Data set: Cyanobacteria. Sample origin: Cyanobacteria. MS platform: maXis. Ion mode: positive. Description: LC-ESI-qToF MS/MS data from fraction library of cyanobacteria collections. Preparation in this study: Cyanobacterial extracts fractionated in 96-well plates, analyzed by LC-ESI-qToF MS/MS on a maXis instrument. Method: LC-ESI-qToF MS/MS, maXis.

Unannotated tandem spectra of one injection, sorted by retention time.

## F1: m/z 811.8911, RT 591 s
0-10%: 746.531 | 10-100%: 743.505, 744.510, 745.514

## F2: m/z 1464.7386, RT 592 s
0-10%: 714.941, 740.506, 745.570, 746.510 | 10-100%: 743.504, 744.513, 745.512

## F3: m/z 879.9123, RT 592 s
0-10%: 223.152, 301.215, 362.930, 560.225, 746.501 | 10-100%: 743.505, 744.512, 745.514

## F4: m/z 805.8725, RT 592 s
0-10%: 184.889, 270.979, 281.118, 332.197, 360.259, 362.930, 366.262, 389.164, 405.176, 481.248, 600.864, 726.517, 744.517, 759.464, 770.774, 803.440 | 10-100%: 743.507, 801.462

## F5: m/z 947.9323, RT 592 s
0-10%: 185.040, 226.945, 232.086, 259.204, 336.928, 465.216, 570.886, 589.051, 592.349, 812.503, 913.806, 918.510, 930.440 | 10-100%: 743.502, 744.512, 745.511, 746.530, 811.486

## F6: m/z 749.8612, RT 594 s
0-10%: 205.121, 216.919, 226.948, 322.166, 366.129, 431.272, 444.863, 456.855, 466.534, 478.381, 578.173, 687.997, 711.375, 712.400 | 10-100%: 709.416, 745.508, 746.516, 747.518

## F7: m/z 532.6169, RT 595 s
10-100%: 185.888, 220.931, 232.125, 263.120, 324.825, 326.894, 385.233, 395.723, 406.792, 430.911, 463.921, 492.183, 501.288, 529.376, 529.802, 529.893, 530.283, 530.883

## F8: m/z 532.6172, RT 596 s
10-100%: 188.098, 200.945, 221.136, 226.950, 254.142, 284.286, 319.803, 336.257, 395.724, 408.793, 423.736, 423.904, 513.776, 522.864, 529.364, 529.564, 529.834, 530.392

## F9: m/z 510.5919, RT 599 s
0-10%: 145.096, 242.956, 254.281, 282.274, 289.287, 306.895, 329.246, 333.206, 336.793, 372.158, 373.699, 441.163, 453.786, 465.513, 492.543, 507.313, 507.890 | 10-100%: 508.581

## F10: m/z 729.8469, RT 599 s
10-100%: 226.948, 252.866, 263.120, 279.243, 280.261, 320.862, 373.149, 456.833, 532.852, 591.347, 598.053, 605.374, 656.789, 661.504, 685.433, 726.265, 727.461, 728.000

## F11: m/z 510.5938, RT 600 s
0-10%: 232.137, 237.111, 306.888, 308.892, 327.232, 358.271, 381.792, 397.225, 406.715, 440.156, 442.867, 465.527, 469.798, 500.371, 507.323, 507.867, 508.323 | 10-100%: 508.580

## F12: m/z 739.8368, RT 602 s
10-100%: 226.957, 227.951, 295.205, 361.204, 404.920, 416.866, 430.909, 442.857, 468.897, 469.919, 576.897, 605.368, 621.852, 631.381, 673.203, 708.963, 723.490, 737.488

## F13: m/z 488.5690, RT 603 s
10-100%: 226.948, 258.007, 283.978, 292.946, 306.895, 315.148, 351.200, 352.901, 362.922, 418.871, 424.908, 425.207, 481.266, 484.370, 485.111, 485.299, 485.339, 486.359

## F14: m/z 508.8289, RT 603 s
10-100%: 193.009, 230.917, 256.300, 268.929, 293.983, 306.895, 311.144, 333.278, 369.200, 372.161, 375.798, 421.236, 465.435, 467.356, 472.761, 500.864, 506.549, 507.313

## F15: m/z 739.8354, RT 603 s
10-100%: 226.953, 347.191, 380.332, 430.917, 435.232, 445.327, 457.821, 472.921, 498.900, 545.379, 605.363, 606.477, 631.372, 631.420, 723.482, 725.474, 728.465, 736.487

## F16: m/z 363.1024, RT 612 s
0-10%: 90.975, 149.024, 156.988, 159.961, 163.069, 172.909, 227.947, 228.947, 246.864, 295.168, 300.880, 305.123, 328.205, 361.201, 361.241, 361.302 | 10-100%: 158.961, 226.948

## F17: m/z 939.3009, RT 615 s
0-10%: 227.955, 394.889, 462.526, 466.452, 702.855, 818.816 | 10-100%: 226.951, 466.533, 467.535

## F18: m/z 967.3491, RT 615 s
0-10%: 158.017, 158.967, 226.950, 424.903, 465.215, 473.004, 473.309, 496.567, 497.311, 498.893, 498.908, 499.259, 687.847, 908.348 | 10-100%: 494.565, 495.296, 495.567, 496.301

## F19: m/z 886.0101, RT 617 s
0-10%: 92.100, 258.039, 301.136, 382.283, 410.470, 414.274, 492.549, 497.307, 497.572, 498.301 | 10-100%: 226.949, 413.268, 430.916, 494.566, 495.298, 495.571, 496.304, 496.573

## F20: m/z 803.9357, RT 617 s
0-10%: 411.476, 415.274, 431.269, 495.295, 739.497 | 10-100%: 226.952, 301.138, 413.265, 414.270

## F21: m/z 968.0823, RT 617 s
0-10%: 121.100, 294.939, 430.911, 497.310, 540.208, 563.258, 566.877, 702.892, 964.784, 965.483 | 10-100%: 226.950, 494.566, 495.301, 495.568, 496.296, 496.563, 498.901, 692.832

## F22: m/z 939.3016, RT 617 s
0-10%: 341.201, 355.423, 446.883, 496.329, 624.863, 809.793, 842.736, 859.262 | 10-100%: 226.949, 278.911, 430.914, 439.181, 466.534, 467.540, 494.566, 498.912, 634.863, 702.861

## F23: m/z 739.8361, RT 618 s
10-100%: 129.983, 200.945, 226.946, 253.134, 281.122, 288.928, 389.201, 391.205, 405.236, 407.250, 430.909, 446.891, 536.847, 583.314, 605.358, 608.881, 609.455, 669.404

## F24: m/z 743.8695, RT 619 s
0-10%: 203.046, 226.950, 336.936, 391.218, 401.943, 405.222, 406.201, 462.333, 472.887, 514.368, 631.383, 725.499, 739.479, 740.919, 743.870 | 10-100%: 740.481, 741.491

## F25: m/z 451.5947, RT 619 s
10-100%: 159.961, 226.222, 252.878, 315.806, 319.291, 334.956, 380.857, 385.898, 403.212, 410.315, 413.265, 435.336, 449.193, 449.349

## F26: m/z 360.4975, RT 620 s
10-100%: 121.062, 149.031, 157.080, 158.963, 195.903, 226.950, 256.039, 294.949, 304.113, 327.082, 357.947, 358.366

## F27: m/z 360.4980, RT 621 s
10-100%: 158.962, 161.965, 162.970, 226.949, 244.842, 271.904, 281.142, 290.188, 315.141, 358.038

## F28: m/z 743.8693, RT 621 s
0-10%: 200.950, 272.932, 306.888, 320.864, 336.928, 339.193, 392.205, 410.478, 411.279, 524.813, 527.410, 528.306, 536.764, 631.388, 732.714, 740.473 | 10-100%: 280.195, 741.490

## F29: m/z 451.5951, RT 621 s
10-100%: 93.073, 114.090, 160.145, 226.950, 245.110, 314.844, 317.934, 381.311, 408.801, 413.263, 414.266, 416.253

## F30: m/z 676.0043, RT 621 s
0-10%: 123.120, 128.102, 177.160, 195.174, 200.948, 226.950, 233.230, 247.242, 305.367, 340.347, 440.896, 468.820, 504.787, 673.466 | 10-100%: 303.305, 321.318, 338.342, 339.344

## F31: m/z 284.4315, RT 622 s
10-100%: 71.989, 111.113, 121.924, 124.114, 169.794, 171.197, 172.164, 190.126, 200.993, 208.920, 215.889, 217.081, 220.255, 265.242, 266.282, 269.168, 282.217, 282.270

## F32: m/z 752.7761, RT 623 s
0-10%: 256.973, 304.869, 360.308, 430.967, 510.853, 660.655, 669.589, 683.496 | 10-100%: 226.948, 229.007, 413.273, 414.268, 655.320, 709.379, 710.381, 711.378, 712.383, 749.468

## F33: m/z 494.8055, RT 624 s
10-100%: 75.030, 141.149, 220.928, 226.949, 242.282, 243.295, 268.303, 270.316, 300.901, 334.791, 355.887, 356.917, 362.926, 414.776, 433.424, 453.783, 467.218, 492.544

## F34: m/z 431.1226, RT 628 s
0-10%: 90.977, 245.110, 246.854, 252.871, 311.287, 320.861, 428.318, 429.159 | 10-100%: 158.964, 184.888, 226.950, 227.948, 231.007, 294.938, 318.874, 362.922, 429.329

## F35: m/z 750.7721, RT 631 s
0-10%: 226.948, 252.884, 257.186, 653.317, 693.348, 694.351, 712.241, 713.378, 747.514, 748.548 | 10-100%: 709.379, 710.379, 711.382, 712.385

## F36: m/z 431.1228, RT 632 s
0-10%: 320.863, 362.928, 428.231, 429.308 | 10-100%: 158.960, 226.951, 227.953

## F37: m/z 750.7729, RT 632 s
0-10%: 158.962, 653.319, 693.347, 713.377, 746.848 | 10-100%: 709.380, 710.384, 711.382, 712.382

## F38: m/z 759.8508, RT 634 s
10-100%: 109.098, 216.920, 226.950, 226.979, 299.192, 302.858, 303.887, 353.804, 391.252, 558.884, 580.756, 591.798, 624.823, 631.336, 676.652, 755.493, 756.524, 757.413

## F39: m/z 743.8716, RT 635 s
10-100%: 605.364, 741.488

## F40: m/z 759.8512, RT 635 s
10-100%: 158.962, 159.973, 226.949, 350.997, 425.288, 427.272, 430.901, 434.870, 480.540, 556.763, 556.875, 561.383, 692.816, 711.783, 756.553, 757.029, 757.502, 757.966

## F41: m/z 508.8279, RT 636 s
10-100%: 224.071, 226.951, 231.776, 245.081, 256.262, 270.312, 271.155, 306.908, 308.996, 443.891, 453.791, 471.796, 489.797, 499.853, 506.316, 506.572, 507.198, 507.319

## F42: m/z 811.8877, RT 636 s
0-10%: 226.984, 265.965, 288.921, 468.728, 468.974, 475.945, 514.822, 703.510, 742.520, 809.394, 809.576 | 10-100%: 226.948, 307.155, 743.503, 744.507, 745.515, 747.571, 809.534

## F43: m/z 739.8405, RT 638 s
10-100%: 226.952, 321.170, 322.163, 356.838, 391.206, 404.907, 429.365, 430.681, 436.365, 498.908, 533.307, 540.872, 545.381, 597.027, 605.365, 606.364, 725.488, 737.569

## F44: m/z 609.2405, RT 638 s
10-100%: 122.094, 173.146, 200.945, 226.949, 243.175, 272.209, 309.227, 336.933, 371.170, 388.850, 510.327, 520.581, 573.889, 576.877, 576.920, 605.874, 606.408, 607.433

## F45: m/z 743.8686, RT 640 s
0-10%: 226.951 | 10-100%: 741.492

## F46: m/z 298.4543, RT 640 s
10-100%: 184.887, 240.096, 252.878, 253.876, 280.305

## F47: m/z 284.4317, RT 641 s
10-100%: 97.099, 106.141, 109.098, 122.975, 133.027, 146.962, 159.954, 163.105, 185.073, 185.859, 195.967, 230.872, 245.881, 266.275, 267.302, 278.151, 282.178, 282.278

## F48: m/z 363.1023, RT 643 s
0-10%: 90.973, 91.982, 179.987, 184.891, 211.008, 226.796, 227.957, 242.847, 252.871, 267.977, 285.132, 292.964, 309.165, 317.221, 349.100, 360.320 | 10-100%: 158.961, 226.951

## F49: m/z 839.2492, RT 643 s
0-10%: 422.810, 430.910, 527.318, 623.768, 635.903, 703.862, 745.730, 800.332, 806.664 | 10-100%: 158.964, 226.951, 227.956, 362.924, 498.904, 566.888, 634.887, 702.866, 837.558

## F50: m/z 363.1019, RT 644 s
0-10%: 126.940, 140.045, 159.964, 192.937, 227.962, 228.965, 263.123, 293.205, 298.238, 321.292, 326.768, 347.154, 361.230 | 10-100%: 158.961, 226.950, 252.874, 360.326, 361.316

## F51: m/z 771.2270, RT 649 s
0-10%: 235.124, 289.094, 329.136, 336.921, 356.921, 403.196, 431.916, 432.918, 480.547 | 10-100%: 158.965, 226.950, 362.922, 430.910, 498.898, 566.886, 634.878, 702.855, 769.515

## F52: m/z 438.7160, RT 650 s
10-100%: 153.086, 158.964, 196.109, 200.954, 214.256, 293.219, 302.256, 302.931, 333.344, 356.913, 371.162, 373.153, 374.349, 374.985, 399.211, 422.308, 423.351, 433.955

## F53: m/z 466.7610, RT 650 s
10-100%: 141.999, 214.249, 242.285, 248.163, 254.278, 272.324, 283.184, 293.197, 326.837, 362.931, 383.280, 427.274, 430.905, 463.390, 464.273, 464.509, 465.174, 465.229

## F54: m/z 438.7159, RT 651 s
10-100%: 116.889, 158.969, 186.886, 203.955, 226.946, 240.268, 245.007, 252.046, 253.879, 272.271, 314.340, 320.871, 329.262, 361.325, 371.159, 388.027, 401.284, 403.260

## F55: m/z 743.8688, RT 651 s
0-10%: 336.932, 361.204, 367.188, 373.276, 373.687, 411.735, 470.826, 522.595, 603.351, 608.989, 632.396 | 10-100%: 226.951, 362.922, 391.208, 545.379, 709.375, 740.481, 741.495

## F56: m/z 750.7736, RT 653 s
10-100%: 709.381, 710.383, 711.380, 712.383

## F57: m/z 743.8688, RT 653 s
0-10%: 156.039, 226.947, 741.855 | 10-100%: 161.017, 200.951, 310.912, 336.871, 362.918, 498.898, 538.761, 603.385, 605.369, 610.029, 676.133, 700.347, 709.395, 741.491, 741.638

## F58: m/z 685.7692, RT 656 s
10-100%: 115.067, 158.961, 159.084, 200.953, 226.946, 227.960, 303.144, 362.930, 379.912, 446.881, 476.784, 514.217, 587.496, 601.375, 624.831, 682.409, 683.426, 683.557

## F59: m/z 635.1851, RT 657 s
0-10%: 122.100, 184.976, 214.161, 227.949, 266.283, 278.282, 283.324 | 10-100%: 158.961, 226.949, 272.203, 362.926, 430.911, 431.913, 432.921, 498.890, 566.899, 618.607, 633.527

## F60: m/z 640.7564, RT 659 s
10-100%: 109.084, 151.147, 185.130, 217.042, 226.951, 300.291, 306.906, 340.356, 366.137, 371.200, 430.912, 521.582, 538.393, 570.317, 623.628, 629.952, 636.918, 637.965

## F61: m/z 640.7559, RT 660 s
10-100%: 185.127, 226.952, 256.240, 272.193, 272.699, 359.761, 362.922, 371.161, 436.753, 472.905, 507.151, 551.907, 595.886, 602.315, 622.175, 638.473, 638.611, 638.969

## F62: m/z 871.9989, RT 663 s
0-10%: 158.962, 294.953, 441.296, 595.285, 832.298, 868.685, 869.584 | 10-100%: 226.950, 362.922, 430.910, 498.905, 533.252, 534.255, 566.889, 592.266, 593.274, 594.274, 702.870

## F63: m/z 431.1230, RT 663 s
0-10%: 168.033, 226.212, 227.953, 228.955, 294.934, 303.242, 362.928, 385.128, 428.298, 428.718, 429.396 | 10-100%: 158.966, 184.891, 226.949, 429.312

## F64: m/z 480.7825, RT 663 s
10-100%: 149.002, 226.958, 228.267, 229.239, 243.946, 254.288, 256.261, 256.298, 302.975, 312.332, 330.024, 425.183, 441.305, 442.310, 449.068, 464.144, 464.521, 465.543

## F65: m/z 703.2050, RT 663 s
10-100%: 158.961, 226.950, 264.966, 277.136, 289.096, 290.105, 362.925, 394.873, 430.914, 482.542, 495.260, 498.901, 536.123, 566.882, 566.925, 699.472, 700.502, 701.397

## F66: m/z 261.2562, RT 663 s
10-100%: 102.876, 105.950, 135.053, 178.983, 188.991, 220.973, 234.109, 247.125, 259.082, 259.109, 259.143, 259.175, 259.276

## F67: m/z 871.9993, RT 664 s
0-10%: 156.047, 158.964, 498.901, 566.888, 735.846, 827.641, 832.279, 869.668 | 10-100%: 226.950, 362.924, 430.913, 533.255, 534.256, 535.258, 592.267, 593.274, 594.275, 595.277

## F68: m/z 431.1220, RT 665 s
0-10%: 195.124, 228.956, 252.873, 294.939, 320.865, 392.989, 428.323, 428.723, 429.319, 429.371 | 10-100%: 158.962, 226.950, 227.952, 362.935

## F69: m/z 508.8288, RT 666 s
10-100%: 103.891, 180.802, 217.113, 226.950, 242.281, 243.937, 254.148, 271.311, 371.159, 396.857, 431.484, 439.158, 443.306, 467.813, 475.813, 506.259, 506.556, 507.312

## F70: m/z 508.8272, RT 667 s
10-100%: 158.979, 226.951, 255.286, 303.135, 371.159, 375.194, 439.144, 441.296, 442.303, 444.852, 449.803, 465.394, 470.391, 474.325, 476.378, 505.348, 506.569, 507.321

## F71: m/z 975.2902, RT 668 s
0-10%: 158.964, 294.942, 336.956, 385.246 | 10-100%: 216.931, 226.949, 257.165, 362.922, 363.936, 430.909, 495.572, 702.861, 760.376, 838.833, 845.481, 971.538, 972.547, 973.536

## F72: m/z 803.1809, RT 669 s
0-10%: 159.967, 301.213, 322.085, 323.158, 504.386, 610.759 | 10-100%: 90.975, 158.965, 206.072, 226.951, 362.925, 390.781, 430.918, 498.904, 566.892, 665.448, 799.416, 801.565

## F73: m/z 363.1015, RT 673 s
0-10%: 123.078, 151.095, 159.206, 160.965, 227.950, 252.877, 271.280, 277.168, 285.142, 293.222, 322.020, 361.268 | 10-100%: 158.963, 226.950, 361.230

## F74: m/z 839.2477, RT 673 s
0-10%: 192.942, 200.948, 366.898, 401.942, 431.028, 498.901, 567.891, 572.898, 634.870, 703.888, 770.843, 836.720 | 10-100%: 158.961, 226.950, 362.921, 430.910, 566.883, 702.868
